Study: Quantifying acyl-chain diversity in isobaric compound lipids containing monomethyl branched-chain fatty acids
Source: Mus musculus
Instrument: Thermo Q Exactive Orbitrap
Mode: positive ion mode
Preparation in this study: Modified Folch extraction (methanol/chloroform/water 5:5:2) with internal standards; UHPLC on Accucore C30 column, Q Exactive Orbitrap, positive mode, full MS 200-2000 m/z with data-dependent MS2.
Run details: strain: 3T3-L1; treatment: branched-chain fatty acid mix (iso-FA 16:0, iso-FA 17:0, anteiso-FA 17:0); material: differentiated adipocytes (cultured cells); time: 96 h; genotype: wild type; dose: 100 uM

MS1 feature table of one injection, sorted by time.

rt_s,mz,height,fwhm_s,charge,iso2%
1187,615.5340,3.1e6,6,1,10
1187,743.6058,1.8e6,8,-,-
1187,596.4880,1.7e6,8,1,-
1187,656.5236,1.5e6,6,1,-
1187,763.5307,1.3e6,8,1,-
1187,812.5435,1.0e6,11,1,-
1187,613.5185,9.4e5,6,1,-
1187,838.5575,7.0e5,12,1,-
1187,875.5644,5.0e5,6,1,-
1187,554.5135,4.0e5,4,-,-
1187,1478.0535,3.9e5,4,1,-
1187,892.5904,3.4e5,3,-,-
1187,1508.0674,3.3e5,8,-,-
1188,678.5047,1.0e6,6,1,-
1188,802.6028,7.2e5,5,1,-
1188,606.5088,3.5e5,7,1,-
1189,740.5545,8.4e5,7,1,-
1189,720.6098,7.8e5,6,-,-
1189,576.4959,4.0e5,4,-,-
1190,711.5651,3.7e6,6,1,-
1190,406.2522,2.8e6,10,1,-
1190,1468.1307,2.0e6,4,1,38
1190,792.5523,2.0e6,8,1,-
1190,1506.1472,1.1e6,6,1,-
1190,824.6064,7.8e5,13,-,-
1190,625.5181,7.7e5,8,1,-
1190,816.5877,6.2e5,6,1,-
1190,1500.0996,6.2e5,7,1,-
1190,806.6262,5.3e5,8,1,-
1190,605.3152,4.6e5,6,-,-
1190,682.5602,4.6e5,10,-,-
1190,1522.0741,3.8e5,5,-,-
1190,820.5827,3.7e5,5,-,-
1190,803.5397,3.3e5,12,-,-
1190,1532.0677,3.3e5,4,-,-
1190,550.6279,3.4e6,8,1,-
1190,837.6158,2.4e6,8,1,-
1190,743.5407,1.9e6,12,-,-
1190,832.5814,1.8e6,5,1,-
1190,820.6201,1.7e6,6,1,-
1190,788.5183,1.6e6,4,1,-
1190,848.7665,1.4e6,9,-,-
1190,369.3510,1.4e6,11,-,-
1190,703.5742,1.3e6,10,-,-
1190,850.7835,1.3e6,10,-,-
1190,603.5334,7.9e5,10,1,-
1190,532.5090,6.9e5,5,-,-
1190,1471.0530,5.6e5,4,-,-
1190,690.5065,5.1e5,5,-,-
1190,551.3278,4.6e5,5,-,-
1190,790.5696,4.2e5,5,1,-
1190,1533.1633,4.1e5,9,-,-
1190,758.5112,3.6e5,3,-,-
1191,726.5034,2.0e6,5,1,-
1191,685.4349,1.9e6,7,1,-
1191,495.2652,9.7e5,7,-,-
1191,1568.1593,5.4e5,7,1,-
1191,1438.0806,4.6e5,9,-,-
1191,1527.1232,4.3e5,8,-,-
1191,251.0463,4.1e5,8,-,-
1191,801.6108,3.8e5,9,-,-
1192,706.4949,3.4e6,7,-,-
1192,707.4933,3.1e6,7,-,-
1192,563.5026,2.7e6,8,1,-
1192,607.3898,2.5e6,6,1,-
1192,383.1399,2.2e6,6,1,-
1192,591.5344,2.0e6,8,1,-
1192,694.4959,1.9e6,6,1,-
1192,1544.1614,1.8e6,6,1,-
1192,714.5884,1.5e6,6,1,-
1192,1325.8998,1.4e6,4,1,-
1192,439.2028,1.2e6,6,1,-
1192,696.5746,1.0e6,7,1,-
1192,1518.1455,1.0e6,6,1,-
1192,856.5806,9.3e5,5,-,-
1192,860.6134,9.3e5,5,1,-
1192,721.5076,8.8e5,6,-,-
1192,787.5533,6.4e5,5,-,-
1192,804.5883,5.2e5,3,-,-
1192,1488.1000,4.7e5,14,1,-
1192,1539.1167,3.9e5,6,-,-
1193,778.5895,3.6e6,6,1,-
1193,589.5188,1.4e6,7,1,-
1193,718.5394,7.8e5,5,-,-
1193,1464.0998,6.4e5,10,1,-
1193,1532.1609,6.3e5,8,-,-
1193,1408.0358,6.1e5,4,1,-
1193,461.3618,4.8e5,22,-,-
1193,805.6408,4.1e5,9,-,-
1193,370.3542,3.6e5,8,-,-
1195,1428.0408,1.1e6,6,1,46
1195,1514.1147,6.7e5,9,1,-
1195,1508.0984,6.7e5,4,-,-
1195,1594.1749,6.0e5,5,1,51
1195,851.7889,5.8e5,8,-,-
1195,709.5802,5.6e5,8,-,-
1195,614.5213,4.8e5,4,-,-
1195,733.6442,3.2e5,5,-,-
1195,746.5117,1.8e6,7,1,-
1195,822.7535,1.3e6,5,-,-
